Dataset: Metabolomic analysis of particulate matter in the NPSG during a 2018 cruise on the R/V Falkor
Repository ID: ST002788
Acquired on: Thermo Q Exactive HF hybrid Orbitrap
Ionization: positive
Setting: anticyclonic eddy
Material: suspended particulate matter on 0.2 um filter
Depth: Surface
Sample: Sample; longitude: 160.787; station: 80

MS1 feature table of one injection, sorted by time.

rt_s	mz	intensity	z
125	218.103	7.0e4	-
125	142.086	6.8e4	-
125	184.133	6.4e4	-
126	190.108	2.5e5	-
126	212.128	2.2e5	-
126	131.118	1.8e5	-
126	154.086	1.4e5	-
126	228.123	1.2e5	-
126	106.066	8.5e4	-
126	220.118	8.3e4	-
126	188.092	7.8e4	-
126	172.116	6.7e4	-
126	237.112	6.6e4	-
126	197.081	6.2e4	-
126	202.144	6.1e4	-
126	262.129	5.3e4	-
127	116.119	9.5e4	-
129	89.060	1.7e5	-
130	110.060	1.7e5	-
130	362.181	5.5e4	-
131	122.072	6.1e4	-
132	259.154	6.0e4	-
132	315.301	5.4e4	-
133	133.086	7.5e4	-
133	83.015	6.6e4	-
134	156.102	1.7e5	-
134	73.532	6.3e4	-
134	203.092	6.2e4	-
134	88.040	5.8e4	-
135	206.139	2.4e5	-
135	197.009	8.4e4	-
135	223.096	7.5e4	-
135	184.097	6.5e4	-
135	190.072	6.0e4	-
135	155.982	5.2e4	-
135	147.092	5.2e4	-
135	466.265	4.8e4	-
135	119.090	4.6e4	-
136	284.149	2.5e5	-
136	225.208	1.1e5	-
136	180.045	8.2e4	-
136	181.026	7.4e4	-
136	138.055	6.9e4	-
136	84.012	6.8e4	-
136	149.931	6.1e4	-
136	142.054	5.1e4	-
136	126.042	4.5e4	-
136	152.100	8.9e4	-
136	147.931	7.1e4	-
136	93.041	6.5e4	-
136	225.021	5.4e4	-
137	298.097	6.9e4	-
137	163.033	4.3e4	-
138	147.081	1.1e5	-
139	96.045	6.0e4	-
139	241.004	5.5e4	-
141	164.107	8.2e4	-
141	220.154	4.6e4	-
141	478.302	4.5e4	-
142	186.944	6.5e4	-
142	354.051	6.4e4	-
142	230.175	5.0e4	-
142	307.195	4.8e4	-
142	110.105	4.7e4	-
142	157.170	4.7e4	-
142	111.067	4.3e4	-
145	314.185	9.2e4	-
145	135.097	6.4e4	-
145	165.062	5.0e4	-
145	355.175	4.9e4	-
147	140.079	5.6e4	-
147	420.223	5.1e4	-
147	315.190	4.5e4	-
147	97.102	4.4e4	-
147	321.211	4.9e4	-
147	406.208	4.8e4	-
148	127.050	6.4e4	-
148	464.286	5.6e4	-
148	362.254	4.7e4	-
148	315.144	4.3e4	-
148	343.212	4.3e4	-
149	192.096	4.9e4	-
150	79.022	1.7e5	-
150	466.265	4.6e4	-
150	309.169	4.5e4	-
152	122.105	5.9e4	-
153	122.547	4.9e4	-
154	168.096	8.1e4	-
154	153.102	6.0e4	-
154	243.207	4.3e4	-
155	90.056	6.2e4	-
156	105.045	4.4e4	-
157	84.056	5.0e4	-
157	140.107	4.6e4	-
158	97.040	1.5e5	-
158	89.108	4.4e4	-
159	243.159	5.0e4	-
160	253.108	8.1e4	-
160	281.175	5.4e4	-
160	351.220	4.9e4	-
161	131.075	1.2e5	-
161	234.077	8.8e4	-
161	235.098	7.9e4	-
161	294.952	7.3e4	-
161	315.143	5.5e4	-
161	288.217	4.9e4	-
162	159.117	7.5e4	-
162	289.165	6.5e4	-
162	452.250	6.2e4	-
162	420.223	5.8e4	-
162	107.050	5.0e4	-
162	167.118	4.8e4	-
163	251.985	6.5e4	-
163	234.064	6.4e4	-
163	319.195	5.7e4	-
163	355.174	5.7e4	-
163	243.207	5.5e4	-
163	365.237	5.5e4	-
163	259.154	5.0e4	-
163	345.191	4.9e4	-
163	368.192	4.2e4	-
164	122.105	6.9e4	-
164	321.211	6.4e4	-
164	240.142	5.9e4	-
164	265.143	5.6e4	-
165	432.259	7.7e4	-
165	301.127	6.0e4	-
165	126.092	6.0e4	-
165	158.027	5.6e4	-
165	214.108	5.3e4	-
165	399.200	4.9e4	-
165	274.129	4.2e4	-
166	362.181	6.2e4	-
166	358.222	6.0e4	-
166	220.154	5.6e4	-
166	140.079	5.4e4	-
166	494.297	5.3e4	-
166	122.071	5.3e4	-
167	281.138	6.5e4	-
167	462.270	5.0e4	-
167	313.996	4.9e4	-
168	466.265	6.1e4	-
168	235.132	6.1e4	-
168	307.195	5.2e4	-
168	157.122	4.9e4	-
170	90.056	5.3e4	-
171	71.050	5.4e4	-
171	247.167	5.1e4	-
173	369.189	5.5e4	-
173	359.206	5.1e4	-
174	195.138	2.6e5	-
174	142.123	1.8e5	-
174	124.112	1.3e5	-
174	128.071	1.0e5	-
174	153.102	6.2e4	-
174	110.105	5.6e4	-
174	90.092	5.5e4	-
174	248.186	5.5e4	-
174	313.045	5.3e4	-
174	398.239	5.0e4	-
175	157.086	2.3e5	-
175	185.154	8.1e4	-
175	340.197	7.4e4	-
175	273.095	7.4e4	-
175	142.086	6.0e4	-
175	256.264	5.5e4	-
175	327.142	5.1e4	-
175	262.129	4.8e4	-
176	136.062	1.3e5	-
176	184.097	5.5e4	-
179	117.103	6.6e4	-
179	101.071	5.9e4	-
179	268.155	5.7e4	-
180	97.102	5.3e4	-
180	232.191	6.0e4	-
181	233.915	2.7e5	-
181	235.913	2.5e5	-
181	362.254	6.1e4	-
181	237.911	6.1e4	-
181	122.071	5.2e4	-
181	278.212	5.1e4	-
182	135.081	1.7e5	-
182	259.154	6.2e4	-
182	241.004	4.6e4	-
182	393.232	4.1e4	-
183	103.956	8.0e4	-
183	121.966	4.7e4	-
183	110.069	4.5e4	-
184	258.170	5.4e4	-
184	140.107	5.0e4	-
184	84.056	4.4e4	-
185	93.045	1.3e5	-
185	188.092	4.8e4	-
186	107.050	5.2e4	-
186	142.086	4.7e4	-
186	288.144	4.5e4	-
187	247.167	6.2e4	-
187	212.136	5.9e4	-
188	354.051	5.7e4	-
188	464.286	5.1e4	-
188	336.166	4.8e4	-
189	151.148	9.8e4	-
189	125.079	6.8e4	-
189	243.159	6.3e4	-
189	359.207	6.0e4	-
189	363.221	5.6e4	-
189	274.129	5.3e4	-
189	406.208	5.1e4	-
189	249.154	5.1e4	-
189	369.228	5.0e4	-
190	116.071	3.0e5	-
190	285.030	1.1e5	-
190	127.112	7.8e4	-
190	309.169	5.9e4	-
190	315.301	5.7e4	-
190	62.982	5.5e4	-
190	118.123	5.1e4	-
190	284.295	5.0e4	-
190	321.211	4.7e4	-
190	399.200	4.5e4	-
191	270.134	1.8e5	-
191	271.116	9.2e4	-
191	221.154	5.6e4	-
191	279.159	5.3e4	-
191	88.051	4.7e4	-
192	362.181	6.9e4	-
192	173.081	6.8e4	-
192	193.086	4.8e4	-
192	256.155	4.6e4	-
193	164.107	5.4e4	-
193	128.107	4.8e4	-
194	172.091	9.4e4	-
194	154.080	8.0e4	-
194	278.212	5.4e4	-
194	379.216	5.0e4	-
195	383.154	1.2e5	-
196	167.118	6.4e4	-
196	399.200	5.7e4	-
196	84.056	4.8e4	-
198	126.092	5.9e4	-
198	182.032	5.6e4	-
198	259.154	5.3e4	-
198	355.174	4.9e4	-
200	122.105	6.3e4	-
200	88.040	5.6e4	-
200	362.254	4.9e4	-
200	140.107	4.6e4	-
201	127.087	2.8e5	-
201	367.094	2.8e5	-
201	113.071	2.4e5	-
201	93.070	2.1e5	-
201	152.082	1.2e5	-
201	117.103	1.1e5	-
201	98.061	1.1e5	-
201	247.167	6.9e4	-
201	153.102	6.9e4	-
201	358.222	5.7e4	-
201	197.081	5.4e4	-
201	301.127	5.3e4	-
201	336.238	5.0e4	-
202	194.067	1.5e5	-
202	464.286	5.5e4	-
202	73.532	5.5e4	-
202	452.250	4.2e4	-
203	157.122	5.1e4	-
204	345.191	5.8e4	-
206	164.101	1.1e5	-
206	236.149	5.5e4	-
207	196.091	9.5e4	-
208	193.086	4.6e4	-
209	150.085	1.1e5	-
209	110.105	5.4e4	-
209	182.032	5.2e4	-
209	221.154	5.1e4	-
210	227.092	6.5e4	-
211	82.538	1.0e5	-
211	143.107	7.2e4	-
211	230.175	5.7e4	-
211	212.136	5.6e4	-
212	315.301	6.3e4	-
212	313.045	6.2e4	-
212	269.101	6.1e4	-
212	167.118	5.4e4	-
212	399.200	5.0e4	-
213	214.108	6.3e4	-
213	231.116	5.5e4	-
213	97.102	4.8e4	-
213	248.186	4.7e4	-
214	124.084	2.6e5	-
214	147.117	1.0e5	-
214	297.050	6.2e4	-
214	137.133	6.2e4	-
214	71.050	6.1e4	-
214	310.310	6.1e4	-
214	128.107	6.1e4	-
214	240.142	6.0e4	-
214	229.144	2.0e5	-
214	195.102	1.8e5	-
214	198.113	7.1e4	-
214	281.175	6.8e4	-
214	369.189	6.4e4	-
214	315.143	6.3e4	-
214	170.081	5.9e4	-
214	157.122	5.8e4	-
214	85.029	5.7e4	-
214	137.107	5.5e4	-
214	307.195	5.3e4	-
214	369.228	5.2e4	-
214	362.254	4.8e4	-
215	110.069	5.2e4	-
215	274.129	4.9e4	-
215	105.045	4.7e4	-
216	253.144	1.6e5	-
216	202.108	1.2e5	-
216	188.092	5.6e4	-
216	265.143	5.5e4	-
216	277.199	5.1e4	-
217	120.973	5.7e4	-
219	84.064	1.1e5	-
219	271.190	6.9e4	-
219	253.105	5.5e4	-
220	259.154	5.6e4	-
220	140.107	4.9e4	-
221	466.265	7.2e4	-
222	260.161	5.7e4	-
222	323.187	4.8e4	-
223	115.087	1.1e5	-
224	161.133	7.5e4	-
224	362.254	5.7e4	-
224	142.086	5.1e4	-
224	105.045	5.1e4	-
224	140.079	6.5e4	-
224	90.056	4.8e4	-
225	231.123	1.1e5	-
225	141.114	9.2e4	-
225	275.149	8.4e4	-
225	227.092	6.7e4	-
225	258.170	6.0e4	-
225	240.142	5.8e4	-
225	231.116	5.4e4	-
225	223.169	5.0e4	-
226	284.150	5.3e4	-
226	101.071	5.1e4	-
227	84.012	6.0e4	-
227	113.071	5.5e4	-
228	464.286	5.0e4	-
229	120.033	1.3e5	-
229	433.094	1.3e5	-
229	273.170	8.3e4	-
229	406.207	5.8e4	-
229	315.143	5.8e4	-
229	235.133	4.9e4	-
230	386.042	1.5e5	-
230	150.091	1.3e5	-
230	188.038	9.4e4	-
230	448.254	8.0e4	-
230	525.085	7.8e4	-
230	317.160	7.4e4	-
230	121.030	6.9e4	-
230	187.144	6.7e4	-
230	221.154	6.3e4	-
230	358.222	6.3e4	-
230	87.056	6.1e4	-
230	301.127	5.7e4	-
230	241.004	5.6e4	-
230	117.103	5.5e4	-
230	339.180	5.4e4	-
230	462.270	5.0e4	-
230	291.144	4.7e4	-
231	193.123	2.7e5	-
231	449.090	1.4e5	-
231	316.176	1.2e5	-
231	343.212	6.7e4	-
231	341.104	6.5e4	-
231	420.223	6.1e4	-
231	172.116	6.1e4	-
231	62.982	5.8e4	-
231	214.107	5.3e4	-
231	64.017	5.2e4	-
231	288.144	4.9e4	-
231	363.221	4.9e4	-
231	295.153	4.8e4	-
231	157.170	4.5e4	-
232	247.167	7.0e4	-
232	322.222	6.4e4	-
232	110.105	5.7e4	-
232	97.102	5.5e4	-
232	186.944	5.1e4	-
232	96.045	4.8e4	-
234	167.118	6.0e4	-
234	268.155	5.8e4	-
234	126.092	5.2e4	-
234	327.142	5.5e4	-
235	147.984	5.6e4	-
235	231.116	4.8e4	-
236	149.117	7.0e4	-
236	319.195	7.0e4	-
236	122.072	6.1e4	-
236	336.238	5.1e4	-
236	113.071	4.9e4	-
